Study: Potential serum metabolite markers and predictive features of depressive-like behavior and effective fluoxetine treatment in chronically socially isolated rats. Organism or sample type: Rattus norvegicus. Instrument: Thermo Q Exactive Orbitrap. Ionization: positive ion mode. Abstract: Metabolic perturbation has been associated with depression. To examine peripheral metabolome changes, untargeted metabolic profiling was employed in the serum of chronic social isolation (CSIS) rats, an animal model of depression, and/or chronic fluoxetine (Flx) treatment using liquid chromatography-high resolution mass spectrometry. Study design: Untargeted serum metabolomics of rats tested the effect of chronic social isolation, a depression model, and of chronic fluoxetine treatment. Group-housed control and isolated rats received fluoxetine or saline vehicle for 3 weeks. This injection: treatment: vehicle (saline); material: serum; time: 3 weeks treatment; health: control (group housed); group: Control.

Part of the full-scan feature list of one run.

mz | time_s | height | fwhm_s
118.086 | 1251 | 1.4e6 | 26
123.055 | 1251 | 7.3e5 | 13
144.982 | 1251 | 6.5e5 | 36
61.029 | 1251 | 2.1e5 | 192
274.139 | 1251 | 7.9e4 | 26
238.082 | 1251 | 2.6e4 | 126
126.127 | 1251 | 2.6e4 | 62
130.086 | 1254 | 3.8e5 | 79
60.056 | 1254 | 3.1e5 | 16
180.065 | 1254 | 4.7e4 | 224
115.094 | 1254 | 2.7e4 | 102
95.060 | 1257 | 1.6e6 | 26
394.300 | 1257 | 2.7e4 | 89
64.016 | 1260 | 8.8e5 | 33
218.161 | 1260 | 5.4e4 | 13
83.052 | 1260 | 5.1e4 | 92
104.107 | 1264 | 1.6e6 | 43
125.986 | 1277 | 1.0e5 | 109
89.107 | 1280 | 9.8e5 | 10
100.072 | 1280 | 3.2e4 | 79
82.945 | 1280 | 2.4e4 | 145
95.060 | 1284 | 1.5e6 | 50
90.091 | 1284 | 6.8e5 | 83
74.060 | 1284 | 5.1e5 | 343
83.070 | 1284 | 3.8e4 | 20
114.091 | 1287 | 2.7e5 | 102
354.931 | 1287 | 2.2e4 | 136
355.154 | 1290 | 1.0e5 | 27
118.086 | 1293 | 1.3e6 | 23
80.948 | 1293 | 6.0e4 | 102
124.058 | 1297 | 5.5e4 | 581
74.096 | 1303 | 1.6e6 | 17
83.052 | 1303 | 7.9e4 | 33
104.070 | 1307 | 2.4e5 | 56
107.967 | 1307 | 4.0e4 | 96
520.507 | 1307 | 3.5e4 | 50
74.096 | 1310 | 1.6e6 | 17
123.055 | 1310 | 6.8e5 | 17
167.998 | 1320 | 2.2e4 | 86
130.086 | 1323 | 2.8e5 | 13
174.135 | 1327 | 2.8e5 | 17
83.058 | 1330 | 3.8e5 | 40
139.988 | 1337 | 1.7e6 | 20
144.982 | 1337 | 6.9e5 | 66
131.533 | 1337 | 8.2e4 | 23
111.020 | 1337 | 6.0e4 | 20
98.961 | 1337 | 5.9e4 | 20
202.994 | 1337 | 5.9e4 | 23
184.017 | 1337 | 4.0e4 | 27
158.986 | 1337 | 3.0e4 | 13
112.018 | 1337 | 2.8e4 | 23
142.991 | 1337 | 2.8e4 | 20
255.972 | 1337 | 2.3e4 | 30
190.071 | 1337 | 2.3e4 | 63
100.956 | 1337 | 2.3e4 | 17
230.005 | 1337 | 2.3e4 | 23
184.985 | 1340 | 1.1e6 | 23
199.001 | 1340 | 9.6e5 | 20
181.014 | 1340 | 9.6e5 | 23
226.011 | 1340 | 4.9e5 | 23
182.022 | 1340 | 1.1e5 | 20
143.981 | 1340 | 8.0e4 | 23
140.995 | 1340 | 6.6e4 | 20
156.990 | 1340 | 6.5e4 | 17
188.978 | 1340 | 4.6e4 | 30
215.983 | 1340 | 4.3e4 | 20
157.974 | 1340 | 3.8e4 | 20
143.958 | 1340 | 3.7e4 | 23
132.531 | 1340 | 3.3e4 | 33
166.999 | 1340 | 3.0e4 | 20
217.979 | 1340 | 2.6e4 | 23
142.984 | 1340 | 2.4e4 | 17
320.217 | 1343 | 4.8e5 | 20
79.029 | 1347 | 2.0e5 | 122
64.016 | 1350 | 9.3e5 | 20
90.091 | 1350 | 6.8e5 | 50
123.055 | 1350 | 6.8e5 | 46
84.057 | 1350 | 4.1e5 | 33
72.081 | 1350 | 2.7e5 | 300
232.112 | 1350 | 5.6e4 | 663
74.096 | 1353 | 1.7e6 | 16
104.070 | 1353 | 2.4e5 | 66
124.039 | 1353 | 2.0e5 | 577
83.068 | 1353 | 8.0e4 | 23
371.314 | 1353 | 6.6e4 | 491
105.042 | 1360 | 8.8e5 | 63
60.056 | 1360 | 3.1e5 | 36
83.080 | 1360 | 4.1e4 | 50
388.341 | 1360 | 4.1e4 | 336
84.057 | 1363 | 4.6e5 | 73
130.086 | 1363 | 3.5e5 | 168
141.113 | 1363 | 2.8e5 | 36
114.091 | 1363 | 2.8e5 | 60
60.045 | 1363 | 2.8e5 | 66
79.029 | 1363 | 2.0e5 | 20
393.296 | 1363 | 1.0e5 | 294
212.149 | 1363 | 8.6e4 | 728
251.159 | 1363 | 8.1e4 | 33
185.983 | 1363 | 6.1e4 | 20
250.177 | 1363 | 5.7e4 | 40
